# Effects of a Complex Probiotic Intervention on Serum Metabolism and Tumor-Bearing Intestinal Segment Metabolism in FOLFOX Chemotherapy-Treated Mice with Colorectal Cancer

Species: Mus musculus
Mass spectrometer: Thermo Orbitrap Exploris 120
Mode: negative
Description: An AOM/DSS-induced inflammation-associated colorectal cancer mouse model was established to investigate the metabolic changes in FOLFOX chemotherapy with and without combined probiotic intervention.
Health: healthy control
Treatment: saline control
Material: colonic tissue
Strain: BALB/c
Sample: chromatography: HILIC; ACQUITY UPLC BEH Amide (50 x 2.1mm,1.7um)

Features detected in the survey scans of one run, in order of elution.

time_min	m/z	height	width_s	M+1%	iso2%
3.02	352.211	4.0e5	3	-	-
3.02	707.770	3.8e5	5	44	-
3.02	262.092	3.5e5	3	-	-
3.02	532.923	3.4e5	3	-	-
3.02	233.077	3.2e5	4	-	-
3.02	412.955	2.9e5	7	-	-
3.02	191.066	2.9e5	3	-	-
3.02	379.224	2.6e5	4	-	-
3.02	238.993	2.4e5	5	-	-
3.02	188.082	2.4e5	5	-	-
3.02	173.008	2.3e5	5	-	-
3.02	359.999	2.3e5	3	-	-
3.02	173.056	2.3e5	3	-	-
3.02	856.227	2.2e5	3	-	-
3.02	353.208	2.2e5	5	-	-
3.02	840.754	2.1e5	4	-	-
3.02	244.081	2.1e5	4	-	-
3.02	172.985	2.0e5	3	-	-
3.02	262.022	1.9e5	3	-	-
3.02	278.087	1.8e5	4	-	-
3.02	1053.663	1.8e5	3	-	-
3.02	757.259	1.8e5	3	-	-
3.02	454.897	1.8e5	5	-	-
3.02	113.024	1.7e5	5	-	-
3.02	807.240	1.7e5	3	-	-
3.02	377.208	1.7e5	4	-	-
3.02	905.215	1.6e5	3	-	-
3.02	857.218	1.6e5	3	-	-
3.02	97.978	1.6e5	4	-	-
3.02	924.683	1.6e5	5	-	-
3.02	221.154	1.6e5	4	-	-
3.02	401.208	1.6e5	5	-	-
3.02	86.024	1.5e5	4	-	-
3.02	132.946	1.5e5	5	-	-
3.02	922.696	1.5e5	4	-	-
3.02	345.213	1.5e5	3	-	-
3.02	355.918	1.5e5	3	-	-
3.02	147.946	1.4e5	5	-	-
3.02	906.206	1.4e5	3	-	-
3.02	171.006	1.4e5	5	-	-
3.02	412.906	1.4e5	3	-	-
3.02	652.852	1.4e5	3	-	-
3.02	233.029	1.4e5	7	-	-
3.02	166.061	1.3e5	6	-	-
3.02	876.691	1.3e5	6	-	-
3.02	709.261	1.2e5	7	-	-
3.02	214.011	1.1e5	3	-	-
3.02	228.063	1.1e5	3	-	-
3.03	648.851	1.4e6	5	17	50
3.03	550.875	1.0e6	5	19	47
3.03	253.130	1.0e6	2	-	-
3.03	882.762	9.7e5	3	34	-
3.03	604.863	8.6e5	5	17	51
3.03	119.016	8.2e5	3	-	-
3.03	744.850	7.8e5	3	-	-
3.03	179.038	7.6e5	3	-	-
3.03	452.899	6.1e5	4	-	-
3.03	982.722	6.1e5	3	-	-
3.03	787.764	6.1e5	4	-	-
3.03	454.917	5.9e5	3	-	-
3.03	737.784	5.7e5	3	-	-
3.03	187.001	5.6e5	3	-	-
3.03	99.008	5.3e5	5	-	-
3.03	788.758	4.9e5	5	-	-
3.03	855.731	4.6e5	3	-	-
3.03	856.723	4.6e5	3	-	-
3.03	689.782	4.5e5	9	67	34
3.03	984.707	4.5e5	3	39	-
3.03	756.758	4.4e5	4	-	-
3.03	805.746	4.4e5	3	-	-
3.03	253.092	4.3e5	3	-	-
3.03	738.778	4.3e5	4	-	-
3.03	980.739	4.3e5	3	-	-
3.03	954.697	4.2e5	3	79	-
3.03	835.760	4.1e5	3	76	60
3.03	953.703	3.9e5	3	-	-
3.03	806.740	3.9e5	4	-	-
3.03	757.752	3.9e5	5	-	-
3.03	904.716	3.6e5	3	-	-
3.03	905.712	3.6e5	3	-	-
3.03	356.939	3.4e5	3	-	-
3.03	658.782	3.4e5	5	-	-
3.03	436.905	3.3e5	3	-	-
3.03	854.736	3.3e5	3	-	-
3.03	338.928	3.3e5	3	-	-
3.03	857.715	3.1e5	3	-	-
3.03	807.731	2.9e5	5	-	-
3.03	1003.687	2.9e5	3	101	-
3.03	706.775	2.9e5	4	-	-
3.03	906.703	2.8e5	3	67	-
3.03	1121.633	2.7e5	3	83	-
3.03	177.039	2.7e5	3	-	-
3.03	1022.662	2.5e5	3	64	85
3.03	639.804	2.2e5	5	-	-
3.03	638.812	2.2e5	4	-	-
3.03	742.776	2.1e5	7	-	-
3.03	755.764	2.1e5	4	-	-
3.03	510.932	2.1e5	5	-	-
3.03	788.265	2.1e5	3	-	-
3.03	955.199	2.1e5	3	161	-
